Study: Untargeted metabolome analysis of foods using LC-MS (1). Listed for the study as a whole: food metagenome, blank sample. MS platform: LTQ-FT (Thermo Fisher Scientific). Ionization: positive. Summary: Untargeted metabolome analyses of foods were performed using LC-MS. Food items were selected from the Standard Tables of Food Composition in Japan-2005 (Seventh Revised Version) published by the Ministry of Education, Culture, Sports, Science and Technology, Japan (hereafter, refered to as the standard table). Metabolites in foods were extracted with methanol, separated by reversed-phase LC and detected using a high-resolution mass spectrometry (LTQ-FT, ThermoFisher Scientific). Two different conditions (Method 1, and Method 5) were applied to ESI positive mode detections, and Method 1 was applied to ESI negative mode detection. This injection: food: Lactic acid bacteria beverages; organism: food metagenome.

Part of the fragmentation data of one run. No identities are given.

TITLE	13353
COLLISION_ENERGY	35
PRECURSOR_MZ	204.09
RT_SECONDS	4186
| Peak m/z | Abundance |
| :-: | :-: |
| 167.9352 | 100 |
| 143.8930 | 99 |
| 185.9989 | 56 |
| 125.9735 | 51 |
| 113.9907 | 32 |
| 156.0308 | 29 |
| 137.9562 | 23 |
| 95.9230 | 14 |
| 149.8834 | 12 |
| 174.0917 | 7 |
| 127.0935 | 7 |
| 144.8771 | 6 |
| 162.1952 | 5 |

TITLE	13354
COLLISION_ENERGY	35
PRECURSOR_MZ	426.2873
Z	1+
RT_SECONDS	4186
| Peak m/z | Abundance |
| :-: | :-: |
| 408.1521 | 100 |
| 390.7896 | 42 |
| 416.9938 | 30 |
| 339.3133 | 29 |
| 395.4499 | 27 |
| 409.1761 | 26 |
| 417.8535 | 24 |
| 337.3204 | 22 |
| 350.8116 | 19 |
| 363.3092 | 17 |
| 398.4119 | 16 |
| 372.9785 | 15 |
| 132.9898 | 13 |
| 282.0383 | 13 |

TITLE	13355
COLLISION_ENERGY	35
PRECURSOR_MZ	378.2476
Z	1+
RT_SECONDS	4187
| Peak m/z | Abundance |
| :-: | :-: |
| 360.0739 | 100 |
| 361.1639 | 90 |
| 337.1076 | 51 |
| 215.1622 | 41 |
| 343.2552 | 40 |
| 144.8262 | 28 |
| 247.1107 | 25 |
| 213.0502 | 24 |
| 311.0830 | 17 |
| 350.3155 | 16 |
| 136.9835 | 14 |
| 288.3038 | 14 |
| 347.1107 | 14 |
| 183.0471 | 14 |

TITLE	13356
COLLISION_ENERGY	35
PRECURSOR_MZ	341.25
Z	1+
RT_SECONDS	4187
| Peak m/z | Abundance |
| :-: | :-: |
| 323.3262 | 100 |
| 165.1556 | 9 |
| 235.0659 | 8 |
| 269.1838 | 5 |
| 245.1523 | 5 |
| 213.2254 | 5 |
| 211.0599 | 4 |
| 295.0125 | 4 |

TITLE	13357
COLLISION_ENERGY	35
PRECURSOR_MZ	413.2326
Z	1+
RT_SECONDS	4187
| Peak m/z | Abundance |
| :-: | :-: |
| 395.3008 | 100 |
| 327.0849 | 32 |
| 269.1469 | 31 |
| 325.2098 | 30 |
| 283.2255 | 26 |
| 298.9974 | 15 |
| 285.2321 | 14 |
| 404.1289 | 12 |
| 310.9914 | 12 |
| 338.3469 | 10 |
| 377.3990 | 10 |
| 243.0591 | 10 |
| 226.1393 | 10 |
| 227.0882 | 8 |

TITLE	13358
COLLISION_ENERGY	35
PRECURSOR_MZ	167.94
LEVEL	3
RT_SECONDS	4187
| Peak m/z | Abundance |
| :-: | :-: |
| 126.0924 | 100 |
| 149.9069 | 80 |
| 109.9604 | 58 |
| 122.1736 | 17 |
| 127.1570 | 13 |
| 138.0580 | 12 |
| 98.0087 | 5 |

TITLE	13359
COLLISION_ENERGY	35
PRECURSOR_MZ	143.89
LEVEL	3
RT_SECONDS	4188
| Peak m/z | Abundance |
| :-: | :-: |
| 125.9824 | 100 |
| 127.0269 | 7 |

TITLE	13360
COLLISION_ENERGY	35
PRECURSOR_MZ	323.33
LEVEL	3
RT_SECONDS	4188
| Peak m/z | Abundance |
| :-: | :-: |
| 305.3113 | 100 |
| 287.0660 | 50 |
| 281.2492 | 45 |
| 247.2913 | 45 |
| 183.0180 | 44 |
| 149.0874 | 24 |
| 237.2415 | 22 |
| 195.2712 | 22 |
| 245.3707 | 20 |
| 155.0736 | 15 |
| 275.1189 | 15 |
| 239.4213 | 14 |
| 262.1584 | 13 |
| 168.7607 | 12 |

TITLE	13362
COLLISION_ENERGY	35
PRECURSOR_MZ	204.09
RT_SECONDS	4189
| Peak m/z | Abundance |
| :-: | :-: |
| 143.9100 | 100 |
| 167.9189 | 85 |
| 186.0872 | 71 |
| 113.9339 | 48 |
| 126.0006 | 42 |
| 137.9596 | 34 |
| 156.1134 | 26 |
| 95.8975 | 16 |
| 126.9270 | 8 |
| 145.0629 | 6 |

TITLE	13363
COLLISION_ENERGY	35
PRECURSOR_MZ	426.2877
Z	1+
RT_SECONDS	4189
| Peak m/z | Abundance |
| :-: | :-: |
| 336.0966 | 100 |
| 409.2393 | 78 |
| 332.2407 | 64 |
| 299.2949 | 62 |
| 408.4796 | 56 |
| 391.2526 | 51 |
| 281.2706 | 38 |
| 377.1760 | 35 |
| 261.2904 | 34 |
| 370.7251 | 33 |
| 237.2427 | 31 |
| 342.9554 | 30 |
| 335.1874 | 27 |
| 366.1440 | 26 |

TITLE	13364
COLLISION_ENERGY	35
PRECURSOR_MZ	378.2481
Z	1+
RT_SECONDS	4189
| Peak m/z | Abundance |
| :-: | :-: |
| 360.3317 | 100 |
| 361.0956 | 59 |
| 347.2693 | 46 |
| 368.8351 | 41 |
| 343.1296 | 38 |
| 289.0281 | 35 |
| 216.2063 | 34 |
| 329.1451 | 25 |
| 320.9484 | 23 |
| 285.1404 | 23 |
| 153.1667 | 22 |
| 169.1702 | 21 |
| 319.2042 | 21 |
| 198.8971 | 20 |

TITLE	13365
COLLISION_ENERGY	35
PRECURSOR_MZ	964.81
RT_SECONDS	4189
| Peak m/z | Abundance |
| :-: | :-: |
| 910.6769 | 100 |
| 920.8869 | 40 |

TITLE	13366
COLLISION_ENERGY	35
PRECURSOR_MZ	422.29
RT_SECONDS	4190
| Peak m/z | Abundance |
| :-: | :-: |
| 337.3293 | 100 |
| 297.2151 | 32 |
| 265.0263 | 31 |
| 269.2675 | 22 |
| 285.3184 | 22 |
| 187.0695 | 22 |
| 310.9946 | 21 |
| 381.2904 | 20 |
| 271.3024 | 20 |
| 391.0925 | 18 |
| 319.6771 | 18 |
| 387.0046 | 14 |
| 404.1357 | 13 |
| 354.8657 | 12 |

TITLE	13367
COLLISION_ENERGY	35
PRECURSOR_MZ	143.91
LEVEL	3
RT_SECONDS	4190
| Peak m/z | Abundance |
| :-: | :-: |
| 126.0276 | 100 |

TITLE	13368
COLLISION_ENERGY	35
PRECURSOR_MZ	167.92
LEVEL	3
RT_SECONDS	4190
| Peak m/z | Abundance |
| :-: | :-: |
| 125.9839 | 100 |
| 149.9703 | 23 |
| 109.9391 | 20 |
| 139.8806 | 12 |
| 122.0613 | 8 |
| 108.8149 | 5 |

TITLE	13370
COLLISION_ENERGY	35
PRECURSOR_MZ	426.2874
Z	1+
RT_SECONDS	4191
| Peak m/z | Abundance |
| :-: | :-: |
| 408.0516 | 100 |
| 336.3244 | 58 |
| 390.9028 | 29 |
| 409.1380 | 27 |
| 384.7086 | 20 |
| 390.1641 | 19 |
| 380.8499 | 18 |
| 196.8220 | 17 |
| 354.2681 | 14 |
| 265.2171 | 14 |
| 411.0409 | 14 |
| 242.9232 | 13 |
| 339.0988 | 13 |
| 368.2106 | 11 |

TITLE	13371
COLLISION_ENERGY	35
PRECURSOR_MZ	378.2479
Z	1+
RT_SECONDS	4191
| Peak m/z | Abundance |
| :-: | :-: |
| 360.2730 | 100 |
| 361.3070 | 50 |
| 329.1590 | 40 |
| 297.3367 | 29 |
| 343.2579 | 25 |
| 319.2405 | 17 |
| 288.8334 | 15 |
| 234.9961 | 13 |
| 366.1858 | 13 |
| 315.1049 | 12 |
| 288.1564 | 11 |
| 142.9763 | 11 |
| 177.0885 | 10 |
| 345.2651 | 10 |

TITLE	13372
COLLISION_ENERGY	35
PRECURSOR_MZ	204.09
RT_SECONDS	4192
| Peak m/z | Abundance |
| :-: | :-: |
| 168.0013 | 100 |
| 143.9529 | 80 |
| 113.9946 | 53 |
| 186.0529 | 50 |
| 125.9338 | 45 |
| 137.9967 | 25 |
| 155.9185 | 18 |
| 95.9299 | 10 |
| 145.0695 | 8 |
| 150.0284 | 8 |

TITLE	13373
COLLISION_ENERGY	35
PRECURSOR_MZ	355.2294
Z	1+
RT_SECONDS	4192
| Peak m/z | Abundance |
| :-: | :-: |
| 337.2121 | 100 |
| 313.9426 | 24 |
| 280.9633 | 4 |

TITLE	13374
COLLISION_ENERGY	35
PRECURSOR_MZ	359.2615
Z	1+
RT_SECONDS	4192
| Peak m/z | Abundance |
| :-: | :-: |
| 341.2086 | 100 |
| 251.2784 | 11 |
| 310.1297 | 5 |
| 265.2977 | 5 |
| 296.1152 | 4 |
| 313.1201 | 4 |

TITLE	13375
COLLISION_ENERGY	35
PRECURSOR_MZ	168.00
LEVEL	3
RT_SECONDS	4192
| Peak m/z | Abundance |
| :-: | :-: |
| 109.9714 | 100 |
| 125.9017 | 75 |
| 150.0330 | 67 |
| 137.9409 | 64 |
| 126.8596 | 19 |
| 108.9341 | 7 |
| 122.0855 | 6 |

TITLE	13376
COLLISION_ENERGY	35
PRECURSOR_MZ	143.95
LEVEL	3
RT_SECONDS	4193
| Peak m/z | Abundance |
| :-: | :-: |
| 125.9453 | 100 |

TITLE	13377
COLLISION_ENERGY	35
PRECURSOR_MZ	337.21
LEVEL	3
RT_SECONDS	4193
| Peak m/z | Abundance |
| :-: | :-: |
| 319.3413 | 100 |
| 243.0665 | 22 |
| 163.3929 | 17 |
| 195.0178 | 15 |
| 301.2041 | 12 |
| 237.2411 | 12 |
| 144.9734 | 10 |
| 277.4168 | 10 |
| 309.0607 | 9 |
| 130.9584 | 9 |
| 267.0929 | 8 |
| 224.9813 | 8 |
| 253.1803 | 8 |
| 147.0608 | 8 |

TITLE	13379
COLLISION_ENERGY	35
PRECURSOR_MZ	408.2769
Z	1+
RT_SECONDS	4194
| Peak m/z | Abundance |
| :-: | :-: |
| 390.3963 | 100 |
| 337.3378 | 54 |
| 381.3109 | 29 |
| 372.8231 | 23 |
| 355.3717 | 22 |
| 247.1449 | 20 |
| 271.2873 | 20 |
| 248.1486 | 19 |
| 377.1354 | 18 |
| 359.0287 | 17 |
| 291.2971 | 15 |
| 316.1049 | 12 |
| 230.8973 | 10 |
| 320.1254 | 10 |

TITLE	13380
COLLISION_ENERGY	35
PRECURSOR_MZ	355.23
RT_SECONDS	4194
| Peak m/z | Abundance |
| :-: | :-: |
| 337.3246 | 100 |
| 313.6826 | 13 |
| 319.1618 | 10 |

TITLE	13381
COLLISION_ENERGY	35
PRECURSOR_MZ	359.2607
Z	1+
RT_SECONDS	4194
| Peak m/z | Abundance |
| :-: | :-: |
| 341.2153 | 100 |
| 251.2129 | 14 |
| 323.3215 | 11 |
| 342.2959 | 6 |

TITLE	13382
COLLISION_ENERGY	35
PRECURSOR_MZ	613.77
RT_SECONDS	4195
| Peak m/z | Abundance |
| :-: | :-: |
| 595.4470 | 100 |
| 596.5267 | 77 |
| 351.3874 | 58 |
| 493.3032 | 51 |
| 586.0093 | 42 |
| 568.7878 | 41 |
| 433.3870 | 36 |
| 510.3115 | 32 |
| 348.2410 | 31 |
| 539.7274 | 30 |
| 384.2510 | 28 |
| 313.1934 | 28 |
| 331.1219 | 27 |
| 529.4311 | 26 |

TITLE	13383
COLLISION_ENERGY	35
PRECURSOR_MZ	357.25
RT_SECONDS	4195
| Peak m/z | Abundance |
| :-: | :-: |
| 339.2943 | 100 |
| 321.2770 | 6 |
| 225.1532 | 5 |
| 279.2333 | 4 |

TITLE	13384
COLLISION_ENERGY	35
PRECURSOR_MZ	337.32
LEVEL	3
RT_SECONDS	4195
| Peak m/z | Abundance |
| :-: | :-: |
| 319.3707 | 100 |
| 301.3035 | 26 |
| 223.1481 | 26 |
| 309.5922 | 26 |
| 243.3831 | 17 |
| 277.5269 | 15 |
| 295.3783 | 15 |
| 263.3244 | 12 |
| 261.4606 | 10 |
| 171.1413 | 9 |
| 279.2046 | 9 |
| 265.2494 | 9 |
| 291.3709 | 9 |
| 283.3099 | 8 |

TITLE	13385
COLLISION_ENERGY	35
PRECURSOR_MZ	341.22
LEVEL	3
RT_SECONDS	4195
| Peak m/z | Abundance |
| :-: | :-: |
| 323.1894 | 100 |
| 188.0828 | 21 |
| 251.1632 | 15 |
| 148.8622 | 11 |
| 230.9510 | 9 |
| 217.1805 | 8 |
| 247.3134 | 7 |
| 257.3914 | 7 |
| 233.3858 | 7 |
| 246.1041 | 5 |
| 134.9043 | 5 |
